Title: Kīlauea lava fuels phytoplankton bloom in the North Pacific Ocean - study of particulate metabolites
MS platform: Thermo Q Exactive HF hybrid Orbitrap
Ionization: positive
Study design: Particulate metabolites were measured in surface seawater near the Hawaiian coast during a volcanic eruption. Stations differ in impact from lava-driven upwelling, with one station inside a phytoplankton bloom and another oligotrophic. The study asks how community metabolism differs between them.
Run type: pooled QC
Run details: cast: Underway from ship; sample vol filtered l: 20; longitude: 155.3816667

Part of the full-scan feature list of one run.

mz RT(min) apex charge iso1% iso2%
185.1172 2.04 5.6e4 - - -
167.0339 2.04 4.1e4 - - -
190.0776 2.05 3.8e4 - - -
121.0286 2.05 3.6e4 - - -
151.0914 2.05 3.5e4 - - -
168.0957 2.06 1.7e5 1 20 -
200.9911 2.06 5.2e4 - - -
150.0852 2.06 1.7e5 - - -
181.0858 2.07 3.9e4 - - -
172.9958 2.07 3.5e4 - - -
99.0141 2.08 1.2e5 - - -
150.0267 2.08 9.5e4 - - -
372.2594 2.09 7.4e4 - - -
327.2014 2.10 1.9e5 - - -
157.0859 2.10 1.1e5 - - -
349.1834 2.10 7.4e4 - - -
124.0438 2.11 7.1e4 - - -
141.9834 2.11 6.4e4 - - -
174.9766 2.11 3.5e4 - - -
253.1911 2.12 3.6e4 - - -
298.0969 2.12 4.0e5 1 12 -
314.0919 2.12 3.7e4 - - -
157.0859 2.14 1.1e5 - - -
99.0141 2.14 1.2e5 - - -
263.1424 2.15 7.6e4 - - -
245.1861 2.16 3.4e4 - - -
185.1172 2.16 6.5e4 - - -
204.0881 2.16 3.9e4 - - -
123.0441 2.17 4.5e4 - - -
172.9963 2.17 3.4e4 - - -
358.2072 2.18 8.8e4 - - -
227.1753 2.20 3.7e5 1 14 -
157.0859 2.20 1.1e5 - - -
181.0858 2.20 4.2e4 - - -
162.9981 2.20 3.4e4 - - -
200.9911 2.22 4.2e4 - - -
284.1492 2.23 6.6e4 - - -
302.2075 2.24 4.8e4 - - -
265.1547 2.25 4.6e4 - - -
157.0859 2.25 9.9e4 - - -
158.1176 2.25 4.6e4 - - -
111.0556 2.25 3.8e4 - - -
111.5220 2.26 5.4e4 - - -
141.9835 2.27 8.8e4 - - -
172.9961 2.27 3.4e4 - - -
99.0141 2.27 1.0e5 - - -
113.0170 2.27 3.6e4 - - -
145.0001 2.28 8.3e4 - - -
103.0323 2.30 3.4e4 - - -
157.0859 2.31 1.1e5 - - -
139.9822 2.31 1.1e5 - - -
156.1019 2.31 6.2e4 - - -
174.1125 2.31 9.7e4 - - -
131.5336 2.31 3.7e4 - - -
148.5224 2.32 4.2e4 - - -
128.1072 2.32 6.3e4 - - -
141.9834 2.33 8.4e4 - - -
160.9870 2.33 3.5e4 - - -
216.0954 2.34 1.4e5 - - -
140.9958 2.34 3.8e4 - - -
245.1860 2.34 2.5e5 1 18 -
213.2830 2.35 4.0e4 - - -
214.9006 2.35 4.0e4 - - -
132.0037 2.35 8.0e4 - - -
172.9961 2.35 4.0e4 - - -
102.0135 2.36 2.2e5 - - -
99.0140 2.36 1.0e5 - - -
378.2149 2.36 9.0e4 - - -
200.9912 2.36 4.3e4 - - -
113.0359 2.36 4.1e4 - - -
130.0081 2.36 7.1e5 - - -
134.0934 2.36 3.2e5 1 12 -
121.0952 2.36 1.4e5 - - -
146.0918 2.36 1.1e5 - - -
171.1015 2.36 8.8e4 - - -
133.0856 2.36 6.5e4 - - -
260.9244 2.36 5.3e4 - - -
119.0716 2.36 5.0e4 - - -
132.0777 2.36 4.2e4 - - -
168.1230 2.36 3.6e4 - - -
90.5074 2.36 3.5e4 - - -
119.0705 2.36 3.5e4 - - -
164.1262 2.37 8.1e5 - - -
118.0733 2.37 1.0e5 - - -
222.5810 2.37 8.5e4 - - -
157.0859 2.37 1.2e5 - - -
147.6415 2.37 7.0e4 - - -
148.5722 2.37 7.0e4 - - -
232.9281 2.37 5.0e4 - - -
181.0859 2.37 4.9e4 - - -
119.0795 2.37 3.9e4 - - -
146.0934 2.38 2.4e5 - - -
181.1273 2.38 4.5e4 - - -
117.0670 2.38 4.5e4 - - -
111.5221 2.38 4.2e4 - - -
163.1198 2.38 3.7e4 - - -
128.0708 2.38 3.6e4 - - -
141.9834 2.38 9.9e4 - - -
191.9780 2.38 3.9e4 - - -
189.0596 2.38 3.4e4 - - -
160.1333 2.39 6.9e4 - - -
142.1227 2.39 4.8e4 - - -
97.9692 2.39 4.7e4 - - -
188.1281 2.39 3.7e4 - - -
224.0999 2.39 3.4e4 - - -
228.0689 2.39 5.6e5 - - -
104.0710 2.39 7.3e4 - - -
241.2162 2.39 4.3e4 - - -
161.9695 2.39 3.6e4 - - -
197.0969 2.40 5.8e4 - - -
200.9909 2.40 5.1e4 - - -
113.0170 2.40 3.7e4 - - -
151.0915 2.41 5.6e4 - - -
233.1121 2.41 4.1e4 - - -
99.0141 2.42 9.4e4 - - -
125.9644 2.42 3.6e4 - - -
141.9834 2.43 8.5e4 - - -
200.9908 2.44 4.5e4 - - -
295.1653 2.44 6.1e4 - - -
141.9833 2.46 6.4e4 - - -
190.0723 2.47 2.6e5 - - -
157.0859 2.47 1.1e5 - - -
265.1546 2.48 1.1e5 - - -
99.0141 2.48 9.2e4 - - -
172.9960 2.48 3.9e4 - - -
173.9568 2.48 3.4e4 - - -
189.9798 2.49 8.2e4 - - -
157.0859 2.49 1.0e5 - - -
200.9906 2.49 3.7e4 - - -
141.9833 2.50 7.1e4 - - -
173.9597 2.51 5.3e4 - - -
208.5750 2.51 3.6e4 - - -
216.0957 2.51 1.6e5 - - -
214.1150 2.52 6.3e4 - - -
214.9006 2.53 4.7e4 - - -
195.1016 2.53 6.2e4 - - -
200.9904 2.53 4.0e4 - - -
152.0567 2.54 1.3e5 - - -
185.1172 2.55 5.9e4 - - -
140.9958 2.55 3.9e4 - - -
274.1219 2.56 4.0e4 - - -
141.9834 2.57 6.8e4 - - -
213.2830 2.58 5.3e4 - - -
189.0596 2.58 3.7e4 - - -
213.9246 2.58 3.4e4 - - -
245.1860 2.59 2.3e5 1 14 -
99.0141 2.59 1.0e5 - - -
141.9834 2.60 7.1e4 - - -
200.9912 2.60 4.8e4 - - -
295.1653 2.61 8.5e4 - - -
111.5221 2.62 4.7e4 - - -
247.9433 2.62 4.0e4 - - -
172.9962 2.62 3.7e4 - - -
149.1325 2.62 3.5e4 - - -
196.5497 2.62 3.4e4 - - -
157.0859 2.63 1.1e5 - - -
99.0141 2.63 1.0e5 - - -
239.1278 2.63 3.5e4 - - -
148.0185 2.63 5.8e5 - - -
216.0957 2.63 1.5e5 - - -
195.0877 2.64 2.0e5 - - -
141.9834 2.64 7.4e4 - - -
211.0616 2.64 5.3e4 - - -
206.0672 2.65 1.5e5 - - -
167.0703 2.66 5.1e4 - - -
257.9771 2.66 3.9e4 - - -
278.8903 2.67 4.6e4 - - -
172.9962 2.67 3.5e4 - - -
222.5826 2.68 3.9e4 - - -
122.0195 2.68 2.6e5 - - -
99.0141 2.68 9.6e4 - - -
149.0234 2.70 6.8e5 - - -
214.1150 2.70 6.9e4 - - -
121.0272 2.70 3.5e4 - - -
214.9007 2.71 4.4e4 - - -
157.0859 2.72 1.0e5 - - -
213.2828 2.72 4.7e4 - - -
288.9388 2.73 3.6e4 - - -
216.0949 2.74 1.4e5 - - -
99.0141 2.74 9.4e4 - - -
141.9834 2.74 8.2e4 - - -
148.5224 2.74 3.5e4 - - -
211.1694 2.74 3.5e4 - - -
176.0134 2.75 3.7e5 - - -
172.9959 2.75 3.6e4 - - -
217.9538 2.75 3.4e4 - - -
162.0074 2.77 1.6e5 - - -
98.0140 2.77 4.2e4 - - -
141.9833 2.77 7.1e4 - - -
255.2318 2.77 3.5e4 - - -
393.2093 2.79 3.6e4 - - -
388.2541 2.79 7.1e5 1 18 -
200.9911 2.79 4.5e4 - - -
371.2276 2.81 7.9e4 - - -
416.2855 2.81 3.9e4 - - -
116.0022 2.81 3.3e5 - - -
99.0141 2.81 9.5e4 - - -
157.0859 2.83 1.0e5 - - -
295.1653 2.83 5.7e4 - - -
141.9835 2.84 8.0e4 - - -
